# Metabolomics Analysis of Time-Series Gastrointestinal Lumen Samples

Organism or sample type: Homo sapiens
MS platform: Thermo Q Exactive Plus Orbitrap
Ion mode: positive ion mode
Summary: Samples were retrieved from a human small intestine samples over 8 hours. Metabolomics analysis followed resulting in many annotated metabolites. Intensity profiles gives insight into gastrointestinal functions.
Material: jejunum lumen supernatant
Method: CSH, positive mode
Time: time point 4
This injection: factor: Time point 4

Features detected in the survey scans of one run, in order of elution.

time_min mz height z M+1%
12.37 549.4729 1.1e5 - -
12.37 214.0647 1.6e5 - -
12.37 229.1097 1.5e5 - -
12.37 177.0221 1.2e5 - -
12.38 278.2491 1.6e5 - -
12.38 141.1391 1.3e5 - -
12.39 1073.0395 7.7e5 1 74
12.39 1072.0208 2.5e5 - -
12.39 214.1172 1.9e5 - -
12.39 242.1772 1.3e5 - -
12.40 142.9967 3.3e5 - -
12.40 1101.0727 3.2e5 1 87
12.41 142.0043 5.0e5 - -
12.41 186.2224 3.0e5 - -
12.41 158.0353 1.6e5 - -
12.41 258.1281 1.5e5 - -
12.41 234.1158 1.2e5 - -
12.41 217.0985 1.2e5 - -
12.41 157.9911 1.0e5 - -
12.42 302.1989 1.3e5 - -
12.42 451.3627 1.1e5 - -
12.43 354.8958 2.2e5 - -
12.43 215.1058 1.5e5 - -
12.43 252.2331 1.5e5 - -
12.43 468.8164 1.2e5 - -
12.43 315.2112 5.4e5 - -
12.43 256.0472 1.7e5 - -
12.43 341.3176 1.2e5 - -
12.44 213.2288 2.3e5 - -
12.44 214.9577 2.2e5 - -
12.45 158.0199 1.4e5 - -
12.46 436.3274 3.3e5 - -
12.46 198.1775 2.8e5 1 24
12.46 339.3464 2.7e5 - -
12.46 366.3743 2.5e5 - -
12.46 210.0591 2.2e5 - -
12.46 415.3910 2.1e5 - -
12.46 481.2553 1.6e5 - -
12.46 292.2278 1.4e5 - -
12.46 284.2959 1.3e5 - -
12.46 391.4273 1.1e5 - -
12.46 478.8452 3.3e5 - -
12.46 501.4102 1.7e5 - -
12.46 684.8052 1.3e5 - -
12.47 412.8548 2.1e5 - -
12.47 196.1809 1.5e5 - -
12.47 170.0276 1.3e5 - -
12.48 239.2256 7.5e5 - -
12.48 397.3802 5.9e5 - -
12.48 284.9113 2.0e5 - -
12.48 310.2387 1.5e5 - -
12.48 372.3205 1.4e5 - -
12.48 238.0685 1.1e5 - -
12.48 123.1018 1.1e5 - -
12.49 548.8303 1.5e5 - -
12.49 201.0589 1.5e5 - -
12.49 183.1944 1.1e5 - -
12.50 200.0745 4.2e5 - -
12.50 209.0815 1.2e5 - -
12.50 208.8920 1.1e5 - -
12.50 214.0362 7.1e5 - -
12.50 214.1162 1.9e5 - -
12.50 344.8672 1.5e5 - -
12.50 197.1682 1.1e5 - -
12.51 458.4219 1.9e5 - -
12.51 515.4262 1.3e5 - -
12.52 158.0630 1.1e5 - -
12.52 532.8591 1.1e5 - -
12.53 530.8623 2.5e5 - -
12.53 384.3680 2.1e5 - -
12.53 447.9055 1.5e5 - -
12.53 354.3125 1.4e5 - -
12.53 402.8262 1.3e5 - -
12.53 132.1662 1.2e5 - -
12.53 336.2521 3.0e5 1 17
12.53 614.8208 1.7e5 - -
12.53 196.1810 1.6e5 - -
12.53 381.2994 1.3e5 - -
12.54 598.8504 2.9e5 - -
12.54 342.1927 1.4e5 - -
12.55 195.1865 3.3e5 - -
12.55 209.2020 3.1e5 - -
12.55 546.8331 2.9e5 - -
12.55 218.0852 2.8e5 - -
12.55 172.1338 2.0e5 - -
12.55 443.4225 1.9e5 - -
12.55 386.3838 1.7e5 - -
12.55 352.2471 1.4e5 - -
12.55 666.8378 1.3e5 - -
12.55 752.7924 1.1e5 - -
12.56 155.1548 2.0e5 - -
12.56 588.8214 1.6e5 - -
12.56 215.1058 1.4e5 - -
12.56 158.0647 1.3e5 - -
12.56 357.3488 1.2e5 - -
12.56 314.2698 1.1e5 - -
12.56 214.0678 2.4e5 - -
12.56 487.3944 1.1e5 - -
12.57 372.0479 1.8e5 - -
12.57 240.2288 1.1e5 - -
12.58 352.8988 6.1e5 - -
12.58 410.8575 3.2e5 - -
12.58 480.8425 1.7e5 - -
12.58 256.2642 1.3e5 - -
12.58 228.2334 1.2e5 - -
12.59 304.2622 2.2e5 - -
12.59 329.1057 1.9e5 - -
12.59 268.2281 1.6e5 - -
12.59 334.2366 1.4e5 - -
12.59 422.8835 2.7e5 - -
12.59 142.1596 1.2e5 - -
12.60 153.1391 4.6e5 - -
12.60 284.2787 1.1e5 - -
12.61 130.1621 2.6e5 - -
12.61 130.1650 1.5e5 - -
12.62 214.9573 1.7e5 - -
12.62 287.1800 1.4e5 - -
12.62 535.4572 1.3e5 - -
12.62 130.1330 1.3e5 - -
12.62 490.8714 2.1e5 - -
12.62 130.1536 1.4e5 - -
12.62 316.2148 1.3e5 - -
12.62 217.0988 1.1e5 - -
12.62 616.8185 1.1e5 - -
12.63 158.1909 3.0e5 - -
12.63 682.8085 1.9e5 - -
12.63 158.0198 1.7e5 - -
12.63 159.0272 1.3e5 - -
12.63 818.7840 1.2e5 - -
12.63 450.3428 1.2e5 - -
12.65 214.1504 6.3e5 - -
12.65 198.1775 2.4e5 - -
12.65 318.2416 2.5e5 - -
12.65 213.1918 2.1e5 - -
12.65 750.7965 1.3e5 - -
12.65 600.8479 1.3e5 - -
12.65 131.1566 1.0e5 - -
12.65 230.1019 1.0e5 - -
12.66 415.2740 2.5e5 - -
12.66 181.1705 2.3e5 - -
12.66 214.1164 1.7e5 - -
12.66 240.2289 1.2e5 - -
12.67 211.1943 6.5e5 - -
12.67 556.8620 3.8e5 - -
12.67 167.1549 2.8e5 - -
12.67 734.8263 1.3e5 - -
12.67 802.8129 1.1e5 - -
12.68 488.8741 5.6e5 - -
12.68 449.3391 4.7e5 - -
12.68 692.8371 3.9e5 - -
12.68 132.1388 1.3e5 - -
12.68 558.8591 1.2e5 - -
12.68 718.8503 1.1e5 - -
12.69 608.8789 7.7e5 - -
12.69 744.8537 3.9e5 - -
12.69 760.8252 3.5e5 - -
12.69 624.8497 3.1e5 - -
12.69 828.8133 2.7e5 - -
12.69 896.8003 2.0e5 - -
12.69 694.8350 1.7e5 - -
12.69 223.2175 1.4e5 - -
12.69 626.8476 1.3e5 - -
12.69 786.8357 1.1e5 - -
12.69 178.1345 7.4e5 - -
12.69 804.8478 7.2e5 - -
12.69 429.2416 6.9e5 1 25
12.69 217.1054 5.8e5 - -
12.69 178.1233 3.1e5 - -
12.69 880.8295 2.8e5 - -
12.69 194.1294 2.6e5 - -
12.69 1084.7901 2.3e5 - -
12.69 1016.8036 2.1e5 - -
12.69 948.8152 2.1e5 - -
12.69 825.8421 2.0e5 - -
12.69 689.8661 1.9e5 - -
12.69 812.8413 1.7e5 - -
12.69 757.8542 1.4e5 - -
12.69 446.8896 1.3e5 - -
12.69 261.1320 1.1e5 - -
12.70 173.0791 3.7e5 - -
12.70 600.8847 2.6e5 - -
12.70 242.9265 1.4e5 - -
12.70 247.1672 1.2e5 - -
12.70 157.0841 1.1e5 - -
12.71 258.0985 4.7e5 - -
12.71 214.1094 2.9e5 - -
12.71 692.9204 2.4e5 - -
12.71 828.8954 2.2e5 - -
12.71 218.1522 2.1e5 - -
12.72 488.9574 6.4e5 - -
12.72 284.9944 5.9e5 - -
12.72 556.9452 5.3e5 - -
12.72 198.9574 5.3e5 - -
12.72 420.9697 4.8e5 - -
12.72 187.0582 4.5e5 - -
12.72 624.9325 3.9e5 - -
12.72 808.8311 2.3e5 - -
12.72 160.1815 1.8e5 - -
12.72 666.9211 1.7e5 - -
12.72 734.9068 1.6e5 - -
